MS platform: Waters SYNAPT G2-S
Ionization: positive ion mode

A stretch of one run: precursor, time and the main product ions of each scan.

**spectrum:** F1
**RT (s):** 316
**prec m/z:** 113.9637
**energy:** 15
93.0638|61
104.8867|100
113.9657|37

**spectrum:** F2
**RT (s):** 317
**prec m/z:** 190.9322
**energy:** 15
72.9389|36
107.0486|67
128.0602|45
132.9019|29
133.0744|44
135.0422|100
152.0179|42
154.0097|56

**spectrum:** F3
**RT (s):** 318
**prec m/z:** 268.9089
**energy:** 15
66.8969|64
103.0513|42
116.9644|73
130.9077|36
139.8679|40
147.1697|47
148.0597|36
149.0714|34
150.9155|53
155.8582|48
160.8579|36
160.8828|39
164.0977|68
180.0917|52
192.8711|64
202.8510|30
209.1707|43
211.8356|38
212.8101|35
212.8730|30
215.9614|38
216.9370|39
222.2817|49
230.1118|51
230.8830|100
231.0402|31
234.0240|35
237.8201|35
241.0639|34
246.1587|47
248.9109|42
249.3138|31
251.1536|38
258.9600|43
261.0759|99
264.8040|35

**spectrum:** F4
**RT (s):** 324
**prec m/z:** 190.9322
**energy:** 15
71.9291|44
112.9553|86
132.9039|100
135.0457|72
149.9093|49
151.9135|46
168.9140|35
179.0745|35

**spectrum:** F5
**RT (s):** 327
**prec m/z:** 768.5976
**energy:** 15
73.9188|15
82.1159|21
129.1036|22
141.0654|23
171.1116|38
211.0620|24
231.1015|23
250.0847|14
253.0972|18
296.9325|27
303.0912|26
320.9098|55
333.0773|28
366.0430|18
385.8492|16
391.2014|21
398.3558|20
410.2896|17
475.8963|22
489.2424|18
556.1022|16
576.7465|17
580.7269|52
583.2323|26
593.6017|17
641.0374|43
643.2827|16
650.3193|25
651.8752|23
654.6319|25
657.4335|22
661.6477|20
664.5330|52
679.1848|18
706.8245|100
751.2113|17

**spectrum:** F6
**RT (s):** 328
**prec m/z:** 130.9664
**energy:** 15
71.5975|58
82.3260|100
84.8040|34
95.8869|30
117.0591|50

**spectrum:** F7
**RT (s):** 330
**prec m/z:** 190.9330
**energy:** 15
56.9636|65
107.0486|100
116.9314|33
123.9575|29
132.9071|82
135.0128|45
135.0449|61
158.0596|49

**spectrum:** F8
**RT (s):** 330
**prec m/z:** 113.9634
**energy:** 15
90.0006|100

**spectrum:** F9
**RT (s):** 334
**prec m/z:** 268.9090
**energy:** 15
61.9150|38
69.0328|41
83.9085|30
83.9858|75
95.9057|30
115.8971|100
116.0329|36
117.0729|36
126.0365|43
128.1246|41
130.9115|68
131.1115|55
132.9073|72
137.0827|33
139.8603|96
151.0140|62
155.1195|41
157.9169|91
172.0963|55
172.8627|62
174.2210|41
183.9381|34
186.9336|51
190.8716|32
196.8759|45
199.2220|34
209.8672|47
210.0283|36
211.8190|43
220.9001|34
228.0625|53
236.8780|43
241.9266|45
244.8799|57
246.2153|36
255.2338|49

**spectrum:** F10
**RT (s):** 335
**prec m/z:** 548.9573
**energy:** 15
86.0587|30
86.0981|42
88.0397|41
93.0489|37
104.0332|38
129.1061|53
131.9173|56
141.0997|48
142.0476|37
164.9164|30
175.1431|41
183.1082|29
184.1029|57
201.1210|100
202.1948|39
213.8660|78
214.0052|30
214.0930|32
233.1516|33
255.1317|29
271.9441|37
289.1219|41
296.1803|35
300.0731|63
341.1792|62
357.8532|48
365.7118|33
381.3223|35
403.7451|38
425.6818|41
435.7217|58
438.2401|37
502.7740|56
532.7336|49
540.3059|43
543.2341|30

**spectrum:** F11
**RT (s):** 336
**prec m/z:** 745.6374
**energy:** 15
152.0778|28
157.1069|26
189.0855|45
209.1114|31
235.1164|27
253.1276|50
263.0573|23
285.0850|53
296.0485|36
304.1338|50
324.0203|24
335.1255|28
344.2156|29
367.4023|45
369.7728|47
374.1692|36
400.7121|76
423.1984|27
432.7715|60
441.3105|28
442.7899|62
445.1386|29
459.7865|31
524.2297|100
589.9660|32
596.6245|36
611.9590|22
614.6314|29
629.2524|27
641.3032|35
656.8228|38
658.9865|28
673.3765|38
730.6922|24
731.8455|38
737.7579|33

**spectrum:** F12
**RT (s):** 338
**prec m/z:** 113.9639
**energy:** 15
72.0142|68
87.2381|57
106.0099|100

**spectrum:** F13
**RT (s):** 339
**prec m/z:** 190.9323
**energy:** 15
105.0430|39
107.0472|17
111.9656|27
120.0784|23
132.9031|24
168.9240|17
169.9512|100

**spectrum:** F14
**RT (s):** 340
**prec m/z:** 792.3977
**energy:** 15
110.0715|18
688.4066|10
701.9290|11
714.6439|10
725.1767|14
735.5509|11
736.4991|9
739.3448|11
747.8257|12
754.2335|9
757.6701|10
759.8976|13
760.3871|10
773.3104|15
775.3503|15
776.3989|13
776.7570|10
776.8784|12
779.6595|13
781.2289|9
781.6359|15
787.7791|19
788.0221|25
788.1434|9
789.8255|11
789.9201|13
789.9340|10
790.0191|23
790.0800|15
790.1393|18
790.2484|10
790.2781|15
790.5100|11
790.5302|16
790.6538|27
792.4026|100

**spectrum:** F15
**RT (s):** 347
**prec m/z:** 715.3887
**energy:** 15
84.0811|7
104.0513|7
110.0718|26
129.1017|8
153.1025|9
178.0589|8
195.0880|12
239.1141|10
352.1896|7
352.1970|7
360.1951|12
398.2195|9
548.8020|8
570.3035|7
573.7008|8
585.5869|8
588.0798|12
592.5553|8
592.5846|7
592.8360|12
598.5015|8
607.5861|12
625.8531|7
640.9700|10
646.8222|8
649.8579|16
679.6812|11
689.8954|11
692.4062|8
696.1974|19
702.6459|17
711.1489|8
712.8430|17
712.9376|12
713.4720|10
715.3924|100

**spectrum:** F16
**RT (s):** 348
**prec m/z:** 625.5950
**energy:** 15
85.0861|49
95.0620|45
110.0720|70
119.0497|36
122.0717|42
129.0646|36
129.1020|56
164.1165|64
190.0982|41
195.1102|43
231.0947|34
240.1015|31
247.1488|38
268.1430|37
268.1635|71
270.1930|64
322.0832|32
358.1986|33
379.2526|42
389.0710|34
393.1634|36
430.7234|42
454.7258|33
472.2659|55
479.2555|36
493.1616|53
505.2031|35
520.6049|40
544.5139|58
546.3015|41
558.3757|42
565.8700|53
593.0906|58
593.8451|100
613.3453|33
623.3478|87

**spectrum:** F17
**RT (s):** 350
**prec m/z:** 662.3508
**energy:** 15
84.0814|46
129.0644|22
129.1010|21
177.1765|29
181.0934|26
211.8685|22
218.2253|31
226.1589|23
288.8157|21
290.7662|26
331.3195|20
337.9159|19
396.3983|27
462.7613|21
468.0690|20
485.2470|28
533.4910|36
541.2872|21
565.3823|25
574.6476|19
577.3035|22
616.3416|20
639.4438|26
642.8651|55
648.2773|26
653.5507|30
654.8453|20
659.0039|44
659.0956|26
659.6718|22
659.6998|20
659.8514|22
660.0619|25
660.1849|25
660.4993|48
662.3411|100

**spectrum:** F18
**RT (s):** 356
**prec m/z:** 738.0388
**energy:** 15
70.0668|13
83.0612|11
84.0437|12
84.0813|35
110.0715|23
120.0800|10
129.1024|31
130.0869|10
136.0751|11
159.0794|11
167.0917|9
232.1396|18
235.1187|10
579.5321|11
611.2696|10
650.4845|10
664.8472|10
699.0136|14
701.3074|11
706.6958|15
717.4849|11
721.6942|9
722.8473|11
722.8692|11
727.0411|17
731.2193|10
732.5023|13
732.6740|12
732.9727|10
734.7605|15
735.6423|18
735.7036|12
736.0289|18
736.2098|11
736.5123|10
738.0388|100

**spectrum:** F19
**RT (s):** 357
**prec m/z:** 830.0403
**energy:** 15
110.0730|44
120.0825|43
212.1015|57
235.1192|39
497.3104|45
728.3677|42
741.4338|44
748.7155|100
766.5820|48
768.0289|43
778.6769|45
790.5211|50
796.9315|50
797.1835|44
800.6028|45
803.9344|42
813.9740|45
815.2809|64
816.0182|50
816.4192|52
818.2905|51
818.6601|51
819.4110|43
820.1060|40
821.5059|78
824.1122|55
826.5682|66
827.8896|47

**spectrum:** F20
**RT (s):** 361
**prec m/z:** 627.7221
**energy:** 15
70.0659|96
72.0818|38
84.0816|73
86.0974|90
110.0704|100
120.0788|51
136.0747|70
140.0793|47
173.1301|41
180.1114|59
196.0665|30
209.1082|33
226.1213|30
268.1078|60
271.1259|59
304.2128|49
323.1386|34
348.1974|29
393.2315|30
404.1891|53
406.1633|30
424.9013|66
447.2599|37
479.7647|37
495.7455|32
501.1176|35
508.6119|38
509.3063|32
541.1694|30
552.7831|56
554.3027|35
568.5874|47
572.5601|40
586.3383|40
597.9906|30
606.3140|47

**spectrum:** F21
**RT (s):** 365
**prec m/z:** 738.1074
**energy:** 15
84.0804|33
86.0963|37
110.0711|93
120.0795|62
159.0886|37
520.9922|30
524.2491|33
606.5496|36
622.9847|29
666.3328|31
683.5326|41
694.7156|32
696.3397|27
698.2211|28
703.3821|37
707.6546|44
713.3506|42
713.7137|28
713.7382|31
713.8024|36
713.8148|70
714.2402|63
714.3776|28
716.2386|73
717.0812|37
721.2678|29
722.6689|57
724.3691|30
728.1313|32
729.7338|29
730.3109|100
731.3665|33
731.5515|31
732.0565|48
732.1179|34
735.8497|50

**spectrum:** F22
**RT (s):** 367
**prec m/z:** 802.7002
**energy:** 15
84.0445|55
84.0815|67
86.0980|41
110.0702|68
120.0809|84
129.1028|48
186.0948|28
675.0886|32
730.8955|29
739.0117|76
746.1679|31
749.5530|34
754.7401|32
766.5052|42
766.8930|29
767.5809|67
767.7364|31
769.3682|35
777.0620|40
779.4741|30
783.0723|43
783.1664|44
783.1921|55
783.2870|31
784.7271|28
788.2220|53
791.3082|73
791.4250|42
795.9643|33
796.0347|30
798.1857|47
799.8707|66
800.0215|43
800.8551|49
800.9821|56
802.7039|100

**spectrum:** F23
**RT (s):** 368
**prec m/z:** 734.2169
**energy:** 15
70.0648|48
86.0977|100
110.0704|28
120.0784|33
120.0832|46
129.1016|43
136.0769|32
306.1887|38
337.1621|36
392.2044|34
471.2690|31
472.9167|30
574.6382|39
589.8885|31
636.1938|59
659.7983|31
676.3089|29
684.3729|28
688.3064|38
698.6776|30
702.5999|40
702.8684|30
705.6635|39
710.6987|32
714.2629|33
715.0638|65
715.5780|32
715.7961|36
717.7739|40
719.3651|34
720.3430|39
720.9019|31
724.7094|33
729.5065|70
734.2233|55

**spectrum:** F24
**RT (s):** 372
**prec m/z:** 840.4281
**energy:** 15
57.0454|54
58.0561|46
58.9554|34
65.0650|49
72.0529|41
72.8756|57
73.9835|46
75.0705|39
78.9004|55
79.9955|32
81.9651|41
82.9420|60
82.9928|37
85.1156|39
86.0972|33
89.1012|44
90.9800|34
92.9205|43
93.9113|43
94.0070|40
95.8592|44
99.8624|32
105.9731|48
105.9839|36
107.0069|46
107.0519|33
123.0863|35
130.1185|32
147.9079|44
187.1431|100
284.0343|38
482.2688|34
798.6296|74
798.8188|38
840.4180|46
840.4366|47

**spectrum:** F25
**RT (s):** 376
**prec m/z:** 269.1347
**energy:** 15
53.0094|62
57.0149|61
58.9752|66
63.0604|67
63.9632|53
67.0813|54
72.9549|58
73.8832|52
75.9959|44
81.1085|52
81.9438|61
85.9395|50
88.1107|74
90.8890|45
91.0936|44
92.0106|45
92.9957|61
102.0715|50
102.8688|65
108.0212|65
123.0526|52
131.1427|49
143.8686|53
146.1231|100
147.1222|45
148.1429|52
149.8732|47
150.1065|72
156.8259|51
164.9043|55
181.9010|70
184.8491|72
210.1622|49
224.7697|61
259.0229|46
269.1354|94

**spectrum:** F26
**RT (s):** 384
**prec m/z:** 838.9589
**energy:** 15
61.9244|75
63.0240|51
65.0738|38
70.9453|29
72.9160|67
84.0809|75
86.0963|54
86.9217|44
95.1054|28
96.9932|29
101.0033|32
105.9392|31
106.0765|29
110.0585|70
110.0716|100
118.0972|29
120.0806|76
129.1030|83
136.0206|32
138.1495|27
142.9479|28
148.8237|34
158.0996|37
159.0928|31
220.1089|31
237.1340|36
350.2181|32
477.7534|28
748.6232|34
765.0566|41
795.3642|32
811.4134|27
824.1400|47
831.3187|39
832.6043|28
836.8203|33

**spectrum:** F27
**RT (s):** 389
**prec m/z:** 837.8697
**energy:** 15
72.0811|9
84.0814|14
86.0970|24
110.0710|34
120.0810|28
129.1023|24
185.1637|10
237.1319|10
669.9857|11
695.7407|11
696.8703|10
697.3711|13
721.7075|10
724.1489|10
741.6078|9
748.4073|11
755.0659|9
763.3871|13
768.4149|10
793.6426|16
816.9463|9
817.2658|21
818.5692|10
819.3770|11
822.2855|9
826.5269|10
828.9404|9
829.4305|10
830.6378|16
832.0164|14
835.2991|10
835.4330|9
835.7332|12
837.8699|100

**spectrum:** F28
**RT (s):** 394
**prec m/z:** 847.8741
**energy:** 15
84.0811|64
86.0973|57
87.0557|36
110.0713|53
120.0816|75
129.1032|100
131.0823|41
172.9344|41
241.7920|44
326.3546|44
573.9104|41
631.0253|35
740.3774|34
746.9948|52
749.8887|39
756.5948|44
769.2690|68
774.3848|36
785.7612|33
787.9681|80
790.6683|37
793.7588|61
805.2097|44
812.6603|36
812.9828|50
816.1684|34
816.4269|53
818.1243|34
825.8116|44
828.5240|53
830.1520|63
834.1164|36
839.6948|57
841.6799|60
843.2064|68
843.7449|36

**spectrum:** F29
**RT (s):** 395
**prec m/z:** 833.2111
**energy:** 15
84.0804|49
110.0713|100
120.0803|51
184.0707|42
217.1342|34
233.1235|40
234.8881|41
362.2305|63
457.1579|45
463.2522|38
623.8340|46
651.3604|58
652.3448|52
694.3829|41
699.0337|40
711.9620|73
721.7114|46
743.9979|42
746.8226|79
748.4171|40
754.6033|38
758.8748|40
762.0751|36
764.6836|99
774.9537|64
784.0719|69
791.3308|38
798.5108|36
807.4376|44
812.0060|54
816.4366|39
817.9015|40
823.1770|34
827.6393|40
830.0093|56
830.4227|83

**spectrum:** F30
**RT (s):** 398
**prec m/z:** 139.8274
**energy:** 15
99.9721|100

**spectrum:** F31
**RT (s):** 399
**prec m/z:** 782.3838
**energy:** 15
70.0661|37
84.0447|43
84.0808|100
86.0966|62
110.0712|41
112.0884|41
129.1039|86
136.0757|47
159.0924|62
181.0976|44
249.0435|37
414.0782|37
483.7472|37
582.6873|74
618.8203|37
664.2266|70
691.2608|69
704.9131|89
719.7001|76
723.3469|37
725.3652|76
725.9222|46
736.1769|41
745.2455|67
749.5695|37
757.0036|56
759.9731|38
760.0432|49
760.6523|44
762.7974|43
766.7090|47
768.2822|65
768.6536|46
773.0587|55
775.3600|60
779.8591|36

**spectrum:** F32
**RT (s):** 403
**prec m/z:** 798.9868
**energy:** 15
70.0654|66
72.0816|36
84.0451|89
84.0810|84
86.0972|62
110.0722|33
120.0814|53
129.1021|100
130.0505|56
136.0751|34
168.1697|61
240.1347|33
288.6942|60
730.4763|32
738.8506|44
745.2326|42
752.4874|47
758.0793|64
767.8137|34
768.9062|37
774.3901|47
775.5272|47
776.6281|35
777.9208|38
778.0184|33
782.1385|43
785.0451|44
786.0333|44
787.7488|64
788.6645|65
789.9415|32
791.5338|65
794.4971|35
795.1667|33
796.9819|33
797.2952|48

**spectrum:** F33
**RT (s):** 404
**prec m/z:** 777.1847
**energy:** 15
70.0657|42
84.0449|74
84.0809|57
86.0974|67
102.0544|30
110.0715|34
120.0803|32
129.1017|100
130.0497|53
136.0761|41
159.0919|44
217.0810|33
686.5671|45
694.4584|44
695.8985|44
697.6609|46
703.3505|45
710.2086|31
715.2618|33
718.3697|53
729.1660|45
732.6549|48
734.9112|33
740.2712|40
743.4510|34
745.3763|48
747.2389|47
750.5309|31
758.2178|66
763.8915|38
764.7130|38
765.5231|76
768.6484|68
771.7853|42
772.4053|65
774.8365|38

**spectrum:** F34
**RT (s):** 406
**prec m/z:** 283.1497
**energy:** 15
50.8993|9
72.9386|20
96.0539|11
109.1022|7
117.0680|6
117.9677|11
134.0942|7
140.9090|15
146.8481|100
155.0838|8
160.8852|13
171.8654|5
172.8600|7
173.0802|10
174.8637|24
175.8726|10
177.1301|9
189.0578|25
190.8735|5
200.0946|6
200.8542|10
205.9082|93
209.8598|5
209.8731|7
211.0601|7
227.0735|37
246.8911|10
283.1460|21

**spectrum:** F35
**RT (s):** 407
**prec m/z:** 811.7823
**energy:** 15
70.0654|50
72.0810|30
84.0443|63
84.0812|81
86.0971|61
110.0718|57
120.0807|100
129.0655|40
129.1025|100
136.0749|35
183.1495|45
240.0972|34
665.7465|36
707.6252|35
714.4498|48
737.3887|37
738.5220|30
739.9858|34
757.9711|45
765.5738|63
766.4023|46
775.1085|41
779.9135|39
781.8547|48
783.7286|39
785.4753|45
799.1583|30
800.2118|30
800.4102|37
802.0953|62
802.1216|31
802.9405|41
808.1028|32
808.8220|35
810.2216|61
810.2806|59

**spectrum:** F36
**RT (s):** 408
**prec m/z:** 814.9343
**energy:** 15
70.0644|42
84.0811|49
86.0977|49
110.0709|47
120.0807|53
129.1014|99
621.1104|42
625.4966|40
635.4423|87
662.1752|38
678.7639|55
686.8882|46
723.4355|35
735.3854|100
737.6973|65
739.6644|53
745.8931|46
749.6833|49
753.3987|43
754.9656|35
761.7691|69
764.4854|35
769.4711|50
770.4087|58
775.7827|35
776.9230|44
778.3655|39
786.3250|36
789.8591|48
790.6440|67
791.7189|37
797.6728|35
800.3848|95
801.3364|42
804.2540|40
804.5735|50

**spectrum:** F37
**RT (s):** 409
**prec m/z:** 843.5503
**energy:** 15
56.9375|68
57.9096|66
70.0652|77
77.9373|56
84.0447|77
84.0805|100
86.0968|100
91.9067|91
110.0714|59
120.0821|77
129.1022|98
148.0079|55
202.0515|56
701.5817|56
707.2003|57
749.8510|58
758.5741|51
794.2545|90
797.0221|56
798.0363|53
802.1854|54
806.2305|87
810.6331|89
811.7775|65
813.6481|64
814.0089|75
817.2972|86
822.0024|86
822.6395|77
826.4337|65
830.8847|52
831.9618|71
836.6199|64
836.9223|64
837.3883|81
839.9007|59

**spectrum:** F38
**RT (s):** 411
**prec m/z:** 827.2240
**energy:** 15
70.0657|44
72.0810|40
84.0441|66
84.0814|84
86.0957|44
110.0715|38
120.0811|52
129.1018|75
159.0933|42
539.3029|58
663.0099|48
674.5002|54
687.9714|60
731.5204|88
737.8456|46
743.7598|57
753.4478|40
757.3766|43
768.0345|48
779.2559|52
781.4022|56
781.8846|50
789.7714|50
795.3575|43
795.7480|65
802.8203|53
805.5189|38
814.4570|47
816.9559|51
819.2250|45
819.5047|100
819.8488|75
822.6544|57
824.7372|92
824.7803|70
825.7123|51

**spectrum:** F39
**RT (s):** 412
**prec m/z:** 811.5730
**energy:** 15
84.0449|72
84.0813|97
86.0972|49
101.0716|43
110.0705|100
120.0794|82
129.1016|93
136.0742|43
638.2261|43
651.2504|40
675.3531|43
696.2991|70
700.4418|88
708.2338|72
714.7285|41
721.8113|53
736.8340|42
741.8710|63
742.2975|41
742.8781|40
753.2473|50
757.1467|41
760.6464|60
761.1284|39
762.9466|43
763.9215|42
780.3287|42
782.3034|40
783.9062|41
788.6308|51
797.7057|63
801.6669|38
803.4853|42
804.2911|96
805.2408|49
805.3575|41

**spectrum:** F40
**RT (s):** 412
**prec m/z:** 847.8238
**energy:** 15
84.0444|80
84.0811|46
86.0963|81
101.0720|46
110.0709|67
120.0799|47
129.1016|65
136.0764|51
159.0887|44
657.8492|74
714.6633|58
730.5277|49
748.5428|48
772.3849|44
798.6716|43
807.8156|51
813.5376|56
813.9831|63
815.7931|59
818.1474|100
820.2206|42
822.5480|50
826.1351|44
830.8199|56
830.9372|61
831.6079|67
832.6517|47
833.5281|93
833.8118|92
835.6532|55
840.1057|79
840.7499|42
840.9238|44
845.4459|81
845.6776|90
845.8718|48
